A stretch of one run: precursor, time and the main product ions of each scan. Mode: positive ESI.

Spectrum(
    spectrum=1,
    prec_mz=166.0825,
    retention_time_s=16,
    mass=np.array([150.0893,166.0820,135.0649,119.0471,121.0630,134.0577]),
    intensity=np.array([100.0,73.6,14.5,4.1,3.3,2.2])
)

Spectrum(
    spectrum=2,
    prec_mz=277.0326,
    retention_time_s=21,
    mass=np.array([277.0322,144.1000,190.1055,116.0677,163.9680,84.0399,173.1272,212.0534,127.0329,130.0836,185.0639,189.0289,128.0669,253.0789,232.0705,172.0741,117.0518,114.0638,116.9825,145.0433,113.0721,137.0080,260.0933,192.8078,231.0432,265.0538,179.0096,234.1139]),
    intensity=np.array([100.0,70.8,23.6,17.0,16.5,15.6,15.6,15.1,14.1,14.1,14.1,12.7,12.3,12.3,11.8,11.3,10.9,10.4,10.4,10.4,9.9,9.9,9.9,9.4,9.4,9.0,8.5,8.5])
)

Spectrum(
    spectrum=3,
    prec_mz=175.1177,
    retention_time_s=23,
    mass=np.array([175.1169,139.0015,129.0166,157.0110,158.0430,137.0234,144.0453,165.0601,112.0401,132.0312,111.0064,123.0646,84.0377,130.0631,101.0212,99.0042,129.0977,141.0219,163.0470,128.0645,159.0591,118.0836,128.1013,161.0294,114.9997,116.0680,157.0508,158.0926]),
    intensity=np.array([100.0,39.1,26.3,12.2,12.2,11.0,9.9,9.6,9.1,9.1,8.8,8.8,8.5,8.5,7.6,7.4,7.4,6.8,6.8,6.2,6.2,5.9,5.9,5.9,5.7,5.4,5.4,5.4])
)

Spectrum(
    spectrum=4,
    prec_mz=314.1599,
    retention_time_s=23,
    mass=np.array([314.1623,121.0623,145.1025,144.0988,152.1004,106.0455,233.0316,146.1036,175.0644,150.0941,117.0489,146.9962,103.0491,121.0412,153.0394,169.0686,144.0499,203.9698,171.0193,228.1279,88.0373,95.0062,124.0338,183.0995,227.0174,179.9956,165.0590,99.0401]),
    intensity=np.array([100.0,99.7,30.6,27.1,22.6,20.9,13.2,12.4,11.8,11.2,8.8,8.8,8.2,7.9,7.9,7.9,7.6,7.4,7.1,7.1,6.8,6.8,6.8,6.8,6.8,6.5,6.2,5.9])
)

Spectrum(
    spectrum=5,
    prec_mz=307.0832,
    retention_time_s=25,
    mass=np.array([130.0458,307.0830,84.0403,231.0447,305.1148,177.0305,211.0735,155.0213,127.0383,287.1359,305.0878,243.0422,131.9906,76.0369,281.1495,305.3501,268.0558,273.0846,117.0491,153.0633,264.9841,290.0582,305.0047,260.0807,83.8981,270.0745,116.0644,171.0284]),
    intensity=np.array([100.0,82.4,61.5,39.3,26.0,23.4,20.9,20.5,19.7,18.0,17.6,16.7,16.3,15.5,13.8,13.4,13.0,13.0,12.5,12.5,12.5,12.5,12.5,11.7,11.3,11.3,10.9,10.9])
)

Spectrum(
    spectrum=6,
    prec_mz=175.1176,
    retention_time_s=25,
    mass=np.array([175.1175,129.0156,116.0668,138.9970,140.0225,129.0687,149.0587,165.0339,131.0284,133.0113,111.0057,127.0574,131.0477,134.0929,158.0386,85.0241,130.0779]),
    intensity=np.array([100.0,16.9,12.8,12.5,8.7,7.1,6.8,6.5,6.3,6.3,6.0,6.0,6.0,5.5,5.5,4.9,4.6])
)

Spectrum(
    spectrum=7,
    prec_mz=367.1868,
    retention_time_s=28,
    mass=np.array([367.1884,365.1052,160.0751,322.1261,170.0476,133.0847,122.0238,176.0165,253.0711,177.0455,218.0619,125.0939,157.0424,175.0382,265.9436,236.9310,203.0437,237.0227,309.0350,322.0816,149.0832,171.0676,268.9508,276.9972,280.9930,316.1391,322.0657,230.0744]),
    intensity=np.array([100.0,42.4,29.3,12.1,9.5,9.3,8.6,8.3,8.1,7.9,7.9,7.6,7.6,7.6,7.4,6.7,6.4,6.4,6.4,6.4,5.7,5.5,5.5,5.5,5.5,5.0,5.0,4.8])
)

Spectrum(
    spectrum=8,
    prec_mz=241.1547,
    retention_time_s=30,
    mass=np.array([241.1537,217.9853,196.1028,164.0671,194.0849,125.0189,148.0706,174.9565,145.0444,114.0494,150.0549,223.0792,230.9299,231.0566,217.0105,135.0347,161.0253,204.0405,204.9816,151.0582,190.9523,168.0300,151.0365,211.9753]),
    intensity=np.array([100.0,14.4,14.1,12.5,11.5,10.3,10.3,9.0,8.7,8.3,8.3,8.3,8.3,8.3,7.0,6.7,6.4,6.1,6.1,5.8,5.8,5.1,4.8,4.5])
)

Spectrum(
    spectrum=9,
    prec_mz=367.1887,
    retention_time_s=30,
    mass=np.array([367.1895,365.1037,160.0751,206.0387,322.1347,203.0529,115.0368,115.0586,188.0930,240.0781,121.0227,365.0413,238.0638,349.0906,287.1154,227.0700,109.0315,161.0691,163.0637,190.1007,196.0583,196.9280,102.0589,152.9859,169.0460,193.0255,203.0151,245.1014]),
    intensity=np.array([100.0,44.8,31.1,16.3,13.0,10.6,8.6,7.7,7.7,7.1,6.2,6.0,5.7,5.7,5.5,5.3,5.1,5.1,5.1,5.1,5.1,5.1,4.9,4.6,4.6,4.6,4.6,4.6])
)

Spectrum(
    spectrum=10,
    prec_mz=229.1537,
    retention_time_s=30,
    mass=np.array([229.1570,142.0918,101.0213,210.1392,124.0741,184.0309,204.0010,140.0165,136.0471,209.0460,212.1241,114.0574,188.9930,168.0635,127.0809,182.0878,189.0511,205.9837,116.0549,83.0446,174.9642,179.0570,207.0155,209.0824]),
    intensity=np.array([100.0,43.8,27.6,19.0,16.2,16.2,16.2,15.2,14.3,14.3,14.3,13.8,12.9,12.4,11.4,10.5,10.0,10.0,9.0,8.6,8.6,8.6,6.2,5.2])
)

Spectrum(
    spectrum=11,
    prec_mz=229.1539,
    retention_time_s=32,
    mass=np.array([229.1578,127.0702,212.0214,149.0561,142.0829,193.0347,147.0424,164.1085,131.0210,219.0193,158.9953,191.0573,190.9982,118.9166,175.0600,124.0720,125.0770,163.0198,141.0724,118.9592,193.9692,116.0909]),
    intensity=np.array([100.0,12.6,9.9,9.6,9.3,9.3,8.5,8.5,8.2,8.2,7.7,7.7,7.1,5.8,5.8,5.5,4.9,4.9,4.1,3.8,3.6,3.3])
)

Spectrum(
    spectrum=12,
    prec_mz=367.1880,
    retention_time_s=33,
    mass=np.array([367.1891,160.0755,322.1325,365.1062,203.0569,98.0579,166.0816,145.0486,189.0833,135.1006,307.1346,117.0713,146.0635,178.0414,336.0557,205.1339,285.1043,322.0694,250.0098,134.0440,188.0919,113.0560,190.9828,194.9573,177.0527,287.0800,209.0663,279.0592]),
    intensity=np.array([100.0,49.3,16.3,8.2,7.2,5.9,5.9,5.8,5.1,4.9,4.9,4.6,4.6,4.6,4.6,4.5,4.5,4.5,4.4,4.2,4.1,3.8,3.8,3.8,3.7,3.7,3.5,3.5])
)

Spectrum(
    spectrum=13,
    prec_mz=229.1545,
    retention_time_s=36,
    mass=np.array([229.1569,142.0833,127.0698,183.1147,181.9388,147.0263,128.9475,140.9997,212.9970,145.0684,136.0506,204.9742,124.0715,192.9799,195.0592]),
    intensity=np.array([100.0,25.6,16.8,13.9,11.0,8.1,7.1,7.1,6.8,6.5,6.1,6.1,5.5,5.2,4.5])
)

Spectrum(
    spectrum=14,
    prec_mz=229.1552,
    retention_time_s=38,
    mass=np.array([229.1563,207.0516,127.0698,75.0565,189.0417,204.9617,206.0181,221.0732,113.0629,176.0889,125.0778,161.0475,165.0964,105.0349,201.1025,147.0257,159.0767,176.1101,196.0123,204.9919,142.0812,129.0124,193.0281,170.0823]),
    intensity=np.array([100.0,32.6,17.9,16.5,15.4,12.5,12.5,12.5,11.7,11.4,10.6,10.6,9.9,9.2,8.1,7.7,7.3,7.3,6.6,6.6,6.2,5.9,5.1,4.4])
)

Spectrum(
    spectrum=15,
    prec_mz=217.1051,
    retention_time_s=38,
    mass=np.array([217.1044,147.0705,155.0338,184.0511,175.1076,158.0577,155.0691,173.0809,201.0222,194.9902,198.0808,180.0699,102.9669,137.0516,148.9911,187.0800,215.0928,193.0385,172.0786]),
    intensity=np.array([100.0,11.7,11.3,10.6,10.2,9.5,9.2,8.5,8.5,8.1,8.1,7.8,7.4,7.4,7.4,7.4,7.4,6.4,6.0])
)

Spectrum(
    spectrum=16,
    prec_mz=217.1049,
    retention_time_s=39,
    mass=np.array([217.1032,154.0880,105.0362,117.0547,132.1017,146.0194,122.0281,150.0862,118.0910,200.0889,198.0767,97.0878,135.0394,191.0587]),
    intensity=np.array([100.0,11.2,8.2,8.2,7.1,6.9,6.6,6.6,6.1,5.9,5.6,5.1,5.1,4.6])
)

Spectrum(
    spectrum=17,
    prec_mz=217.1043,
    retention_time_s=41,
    mass=np.array([217.1052,128.0700,176.9835,150.9691,211.0194,199.1444,173.0406,134.9538,180.0655]),
    intensity=np.array([100.0,18.7,10.7,10.4,9.0,8.3,6.9,6.2,3.8])
)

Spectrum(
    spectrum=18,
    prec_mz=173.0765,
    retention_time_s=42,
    mass=np.array([173.0769,130.0976,160.0309,131.9766,171.0379]),
    intensity=np.array([100.0,17.0,8.9,8.5,8.1])
)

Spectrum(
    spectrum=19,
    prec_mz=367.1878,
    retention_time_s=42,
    mass=np.array([367.1888,160.0739,322.1309,161.0763,205.1345,323.1406,117.0430,365.1218,134.0596,115.0564,217.1530,132.0821,178.0486,324.1312]),
    intensity=np.array([100.0,17.9,10.8,2.3,1.5,1.0,0.9,0.7,0.7,0.6,0.6,0.5,0.5,0.5])
)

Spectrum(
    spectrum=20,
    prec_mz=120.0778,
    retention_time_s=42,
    mass=np.array([120.0784,103.0487]),
    intensity=np.array([100.0,15.8])
)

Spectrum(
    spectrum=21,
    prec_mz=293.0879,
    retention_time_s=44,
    mass=np.array([83.0441,274.0943,188.0909,232.0859,84.0496,248.0973,152.0666,264.0489,183.9021,275.0621,275.0994,181.0721,233.0807,111.0391,176.9401,231.0567,145.0477,215.0531,182.0814,247.0791,275.9052,129.0577,197.0435,245.0909,85.0474,177.0505,244.0477,161.1094]),
    intensity=np.array([100.0,91.3,29.1,21.7,18.0,13.3,13.0,11.8,10.2,10.2,10.2,9.3,9.3,8.4,8.4,8.4,8.1,8.1,7.7,7.4,7.4,7.1,7.1,7.1,6.5,6.5,6.5,6.2])
)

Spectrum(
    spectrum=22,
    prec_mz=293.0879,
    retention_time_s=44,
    mass=np.array([274.0919,83.0451,142.0830,275.0975,146.0712,232.0752,113.0560,132.0703,214.0730,154.0378,122.0881,163.0485,110.0556,215.0676,275.1344,149.0054,206.1029,223.0451,86.0572,261.1360,116.9619,129.0418,207.0540,153.0506,188.0880,276.1011,85.0560,277.1891]),
    intensity=np.array([100.0,56.3,21.1,18.6,17.0,15.4,10.1,10.1,9.7,9.1,8.8,8.2,7.9,7.6,7.6,6.9,6.9,6.9,6.6,6.6,6.3,5.7,5.7,5.3,5.0,5.0,4.7,4.4])
)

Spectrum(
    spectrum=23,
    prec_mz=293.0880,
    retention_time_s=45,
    mass=np.array([83.0451,274.0922,146.0798,188.0850,88.0283,100.0720,202.0883,255.0529,128.0682,97.9660,105.0148,254.0865,237.0294,144.0900,214.9858,279.0329,111.0831,165.9954,181.0827,166.0135,211.0546,215.0544,276.0948,84.0489,142.0840,97.0730,247.1057,106.1203]),
    intensity=np.array([100.0,89.7,25.2,22.4,15.9,15.0,15.0,15.0,14.5,14.0,14.0,14.0,13.5,12.2,12.2,12.2,11.2,10.7,10.7,10.3,10.3,9.8,9.8,9.3,9.3,8.9,7.9,7.5])
)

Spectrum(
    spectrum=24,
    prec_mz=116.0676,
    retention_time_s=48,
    mass=np.array([116.0681,98.0562,75.0198,105.0378]),
    intensity=np.array([100.0,15.5,15.1,14.6])
)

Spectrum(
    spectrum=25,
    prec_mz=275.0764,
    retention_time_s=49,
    mass=np.array([83.0444,111.0045,145.0507,229.9532,235.0546,153.0890,195.0815,211.1363,242.0896,144.1006,170.9929,196.0287,142.0470,188.0922,174.0963,84.0396,154.0903,229.0692,206.0341,214.0380,242.9429,186.0931,228.0800,87.0023,147.1670,257.0457,273.1703]),
    intensity=np.array([100.0,10.7,10.1,9.4,9.4,9.1,9.1,9.1,9.1,8.4,8.4,8.4,8.1,8.1,7.7,6.7,6.7,6.7,6.4,6.4,6.4,6.0,6.0,5.7,5.7,5.0,4.7])
)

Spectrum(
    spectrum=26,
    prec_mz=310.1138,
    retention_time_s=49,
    mass=np.array([83.0446,84.0506,273.0800,151.0939,236.9762,214.0056,293.1263,103.0324,165.0424,129.0891,187.0284,132.9454,193.0312,268.1053,101.0579,131.0010,143.1011,136.0699,143.9801,193.0869,247.1042,275.0761,292.1024,308.1250,195.0689,208.0924,219.0601,276.0820]),
    intensity=np.array([100.0,15.6,10.7,10.5,10.3,7.5,7.5,7.3,7.0,6.8,6.8,6.6,6.2,6.2,5.6,5.6,5.6,5.3,4.7,4.7,4.5,4.5,4.5,4.5,4.3,4.3,4.3,4.3])
)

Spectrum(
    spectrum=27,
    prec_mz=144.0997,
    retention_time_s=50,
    mass=np.array([144.0996,133.0663,117.0287,128.0754,109.0967,133.9393,127.0146]),
    intensity=np.array([100.0,10.3,7.0,6.4,5.0,5.0,4.7])
)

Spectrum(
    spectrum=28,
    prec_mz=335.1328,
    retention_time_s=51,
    mass=np.array([335.1338,271.0561,106.0338,210.0090,333.1056,172.0949,207.1133,238.0341,333.1520,85.0181,101.0571,251.0518,205.0588,241.0033,331.0416,173.0912,233.1308,329.0447,137.0211,289.0777,216.0288]),
    intensity=np.array([100.0,3.7,3.1,3.1,3.0,2.9,2.7,2.7,2.5,2.4,2.4,2.3,2.1,2.0,2.0,1.9,1.9,1.8,1.7,1.4,1.3])
)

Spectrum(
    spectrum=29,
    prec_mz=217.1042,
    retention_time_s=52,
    mass=np.array([217.1048,105.0259,132.1014,177.0097,173.1272,128.0705,174.0785,159.0091,103.0322,178.0607,140.0758,193.9821,194.9604,191.0652]),
    intensity=np.array([100.0,12.3,10.1,9.0,8.6,8.3,7.3,7.0,6.2,5.7,5.5,5.1,4.0,3.7])
)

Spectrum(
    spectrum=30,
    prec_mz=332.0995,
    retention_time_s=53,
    mass=np.array([105.0305,297.0626,123.0400,165.0397,101.0206,147.0263,193.0330,121.0251,251.0535,269.0567,129.0084,149.0549,106.0319,298.0629,137.0299,321.6679,281.9952,195.0586,150.0551,151.0948,240.0942,124.0420,173.0897,220.9762,187.1401,206.1381,273.0268,314.1267]),
    intensity=np.array([100.0,39.3,22.6,9.5,9.3,8.1,6.0,5.0,4.8,4.8,4.7,4.4,4.2,4.0,3.7,3.0,2.9,2.5,2.4,2.4,2.4,2.3,2.2,2.2,2.1,2.1,2.1,2.1])
)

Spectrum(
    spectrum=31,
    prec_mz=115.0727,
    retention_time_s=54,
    mass=np.array([115.0731,97.0612,79.0509,90.9465]),
    intensity=np.array([100.0,69.8,9.8,5.4])
)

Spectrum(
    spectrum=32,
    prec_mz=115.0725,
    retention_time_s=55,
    mass=np.array([115.0722,97.0613,86.0551,90.9415,98.0658,79.0482]),
    intensity=np.array([100.0,93.0,5.8,5.7,5.1,3.4])
)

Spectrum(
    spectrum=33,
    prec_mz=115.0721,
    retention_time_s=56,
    mass=np.array([115.0725,97.0612,97.0399,97.1275]),
    intensity=np.array([100.0,63.1,7.3,2.7])
)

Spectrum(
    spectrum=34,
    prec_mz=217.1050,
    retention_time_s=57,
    mass=np.array([217.1047,105.0303,158.9955,177.0001,84.9595,132.0961,170.0716,174.9930,78.9908,98.9730,154.9320,86.0905,146.0763,132.8855,159.9664,160.0723,161.0036,106.0326,198.0748,126.0883,193.9865,113.0201,132.9696]),
    intensity=np.array([100.0,51.5,14.6,14.6,12.3,12.3,9.1,8.7,8.4,7.4,7.4,7.1,7.1,6.5,6.5,6.5,6.5,6.1,6.1,5.5,5.5,3.9,3.9])
)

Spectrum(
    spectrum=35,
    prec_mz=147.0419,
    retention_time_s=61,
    mass=np.array([147.0412,119.0418,121.0688]),
    intensity=np.array([100.0,28.2,4.9])
)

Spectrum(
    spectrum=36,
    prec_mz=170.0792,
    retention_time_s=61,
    mass=np.array([170.0796,124.0700,142.0780,159.0374,148.0137,151.0408,136.0673,126.0798,114.0845,125.0603,95.8559]),
    intensity=np.array([100.0,14.7,10.9,9.7,8.0,7.2,5.8,5.1,4.8,4.6,3.6])
)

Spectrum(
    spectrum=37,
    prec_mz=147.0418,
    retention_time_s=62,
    mass=np.array([147.0423,119.0420,121.0658,128.9364,114.0344]),
    intensity=np.array([100.0,13.9,10.9,10.9,6.9])
)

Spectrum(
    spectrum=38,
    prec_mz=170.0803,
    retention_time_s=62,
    mass=np.array([170.0803,142.0846,151.0341,159.0006,108.0783,159.0401,125.0777,153.0582]),
    intensity=np.array([100.0,13.9,13.6,9.5,9.2,7.9,7.6,5.4])
)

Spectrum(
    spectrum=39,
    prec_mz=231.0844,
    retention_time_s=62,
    mass=np.array([231.0836,186.0177,83.0448,140.0167,173.9506,124.0845,81.0276,84.9566,126.0079,158.0302,215.1328,127.0378,175.0731,217.0643,132.1010,163.0339,186.8336,187.1428]),
    intensity=np.array([100.0,35.2,9.7,8.6,8.3,7.2,6.6,6.4,6.4,6.4,6.4,6.1,5.8,5.8,5.5,5.5,5.3,4.7])
)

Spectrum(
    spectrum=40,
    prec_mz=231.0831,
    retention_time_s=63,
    mass=np.array([231.0820,127.0401,215.1341,132.0996,187.1393,95.0382,158.9869,164.9851,85.0208,186.0193,191.0086,186.1312,204.0743,219.0695,128.0151,217.0606,89.0072,189.0482,186.0014,207.0496]),
    intensity=np.array([100.0,30.4,21.7,15.6,14.8,13.5,13.5,13.5,13.0,12.6,12.6,12.2,12.2,12.2,10.4,9.6,9.1,8.7,7.0,4.8])
)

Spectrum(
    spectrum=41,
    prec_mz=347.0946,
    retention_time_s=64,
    mass=np.array([347.0924,121.0255,303.1075,190.9989,158.9766,102.9419,109.0239,116.0787,182.0991,328.2177,184.0593,316.0511,107.0427,156.0725,140.9846,107.0721,183.0622,287.0599,198.9760,236.1017,159.0243,173.1251,271.0405,297.0473,312.1363,127.0357,186.1685,262.1061]),
    intensity=np.array([100.0,26.2,19.8,11.5,9.5,8.9,8.9,8.9,8.9,8.7,8.4,8.4,8.1,8.1,7.3,7.0,7.0,6.7,6.4,6.4,6.1,5.9,5.9,5.9,5.9,5.6,5.6,5.6])
)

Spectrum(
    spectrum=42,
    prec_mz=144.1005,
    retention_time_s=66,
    mass=np.array([144.0982,124.0409,105.0391,104.0268,116.9670,125.0519]),
    intensity=np.array([100.0,14.9,8.8,7.6,6.7,3.2])
)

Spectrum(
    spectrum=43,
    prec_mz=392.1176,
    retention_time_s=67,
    mass=np.array([127.0370,105.0358,334.0385,375.1046,83.0445,323.0518,294.0768,178.0572,370.1432,145.0567,195.1051,186.0582,231.1147,231.0839,239.0094,254.1219,152.0539,193.0578,241.0483,114.0711,126.9779,128.0676,147.0255,168.0548,216.1188,228.1304,139.0344,192.0625]),
    intensity=np.array([100.0,30.9,26.3,23.5,21.7,18.0,16.1,15.2,15.2,14.7,14.7,13.8,13.8,11.5,11.5,11.5,11.1,11.1,11.1,10.6,10.1,10.1,10.1,10.1,10.1,10.1,9.7,9.7])
)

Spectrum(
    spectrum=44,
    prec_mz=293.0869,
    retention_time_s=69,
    mass=np.array([83.0443,118.0299,157.0803,101.0555,84.0466,132.0649,194.1328,248.0948,99.0755,81.0636,149.0633,158.0921,202.0503,112.0740,116.0512,201.0968,229.1525,213.0425,127.1222,129.0158,175.0215,189.0510,213.0920,229.0723,160.0421,105.0303,257.0788,196.9738]),
    intensity=np.array([100.0,21.3,16.6,10.3,8.1,7.7,7.3,6.1,5.9,5.7,5.7,5.5,5.5,5.3,5.1,5.1,5.1,4.9,4.7,4.7,4.7,4.5,4.5,4.5,4.3,4.2,4.0,3.6])
)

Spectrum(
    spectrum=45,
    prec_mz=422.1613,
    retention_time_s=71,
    mass=np.array([308.0930,179.0460,97.0604,162.0198,233.0581,404.1544,130.0476,309.0951,79.0479,273.0817,242.0870,275.1072,420.1313,136.0774,240.1532,170.0634,239.1449,298.0697,116.0099,172.0518,293.1216,180.0533,181.0809,257.0719,406.1594,159.0668,265.1476,308.1475]),
    intensity=np.array([100.0,47.6,39.6,24.6,16.5,14.5,14.4,13.9,8.7,7.7,7.5,7.2,6.8,6.6,6.6,6.2,6.1,6.1,5.6,5.6,5.6,4.8,4.8,4.8,4.8,4.6,4.6,4.4])
)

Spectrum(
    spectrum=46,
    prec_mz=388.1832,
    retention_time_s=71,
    mass=np.array([177.0546,209.1026,163.0947,145.0249,149.0568,178.0569,191.0858,245.0982,210.1072,103.0361,117.0308,146.0299,388.1847,386.1034,228.1252,353.0292,163.0372,107.0691,145.0476,89.0549,121.0962,215.0233,231.0638,154.0647,342.1469,122.0555,385.2056,287.1231]),
    intensity=np.array([100.0,82.1,25.6,18.1,12.7,12.6,7.4,5.0,4.8,4.7,4.3,4.3,4.1,3.8,3.5,3.5,3.4,3.4,3.4,3.3,2.9,2.9,2.7,2.5,2.4,2.3,2.2,2.2])
)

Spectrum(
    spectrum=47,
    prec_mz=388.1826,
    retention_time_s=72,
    mass=np.array([177.0536,209.1017,145.0260,178.0567,149.0568,388.1806,117.0275,191.0905,163.0970,146.0310,228.1217,87.0394,116.0643,163.0414,103.0336,147.0274,386.1375,110.0547,230.0834,271.1116,342.1159,122.0317,148.0544,164.0955,183.0766,114.0507,182.0830,193.0934]),
    intensity=np.array([100.0,61.1,29.9,21.0,13.0,9.3,8.1,6.7,6.3,5.7,5.4,5.2,4.4,4.1,3.9,3.6,3.1,2.7,2.7,2.7,2.7,2.5,2.5,2.5,2.5,2.4,2.3,2.3])
)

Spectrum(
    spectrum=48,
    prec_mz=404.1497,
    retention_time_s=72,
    mass=np.array([177.0538,223.1173,145.0253,124.0360,402.2116,178.0576,154.0499,308.0854,215.0634,151.0385,298.0904,193.0885,250.0736,287.1230,242.1449,149.0578,183.9953,402.1490,117.0537,195.1198,189.0737,134.0361,167.0911,177.1248,109.0224,179.0488,305.0059,239.1509]),
    intensity=np.array([100.0,18.1,13.5,12.2,10.8,10.5,8.9,8.1,7.6,6.5,6.2,5.9,5.7,5.7,5.4,5.2,5.1,5.1,4.9,4.9,4.8,4.4,4.4,4.4,4.3,4.3,4.3,4.1])
)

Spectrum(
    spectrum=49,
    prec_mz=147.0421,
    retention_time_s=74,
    mass=np.array([147.0429,119.0464,118.0624,91.0487,119.0278,118.9983,120.0501]),
    intensity=np.array([100.0,23.7,13.1,8.0,5.3,3.5,2.2])
)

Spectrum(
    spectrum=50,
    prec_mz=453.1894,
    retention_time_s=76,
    mass=np.array([453.1896,160.0753,205.1337,409.2067,410.2054,202.0900,188.0709,451.1745,161.0785,275.0694,105.0304,290.0916,132.0791,372.1087,244.0995,220.1033,408.1357,147.0426,367.1929,206.1389,253.0958,127.0357,451.3306,187.0638,177.0536,206.0709,371.1684,226.0848]),
    intensity=np.array([100.0,15.0,5.1,2.3,1.7,1.6,1.6,1.5,1.4,1.4,1.4,1.4,1.3,1.3,1.2,1.2,1.1,1.1,1.1,1.0,1.0,1.0,1.0,0.9,0.9,0.8,0.8,0.8])
)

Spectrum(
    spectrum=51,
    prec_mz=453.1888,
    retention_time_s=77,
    mass=np.array([453.1891,160.0752,205.1334,409.1982,202.0863,408.1330,161.0758,188.0681,364.1386,322.1310,146.0540,367.1843,206.1378,177.0561,127.0360,410.2053]),
    intensity=np.array([100.0,13.2,5.0,4.2,2.9,2.3,1.8,1.3,0.9,0.7,0.7,0.6,0.6,0.6,0.6,0.5])
)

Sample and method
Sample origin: Citrus sinensis
Instrument: maXis 4G
Study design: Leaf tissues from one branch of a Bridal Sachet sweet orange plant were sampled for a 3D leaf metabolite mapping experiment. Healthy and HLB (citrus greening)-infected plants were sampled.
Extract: ethanol (100%)
Material: leaf
Project: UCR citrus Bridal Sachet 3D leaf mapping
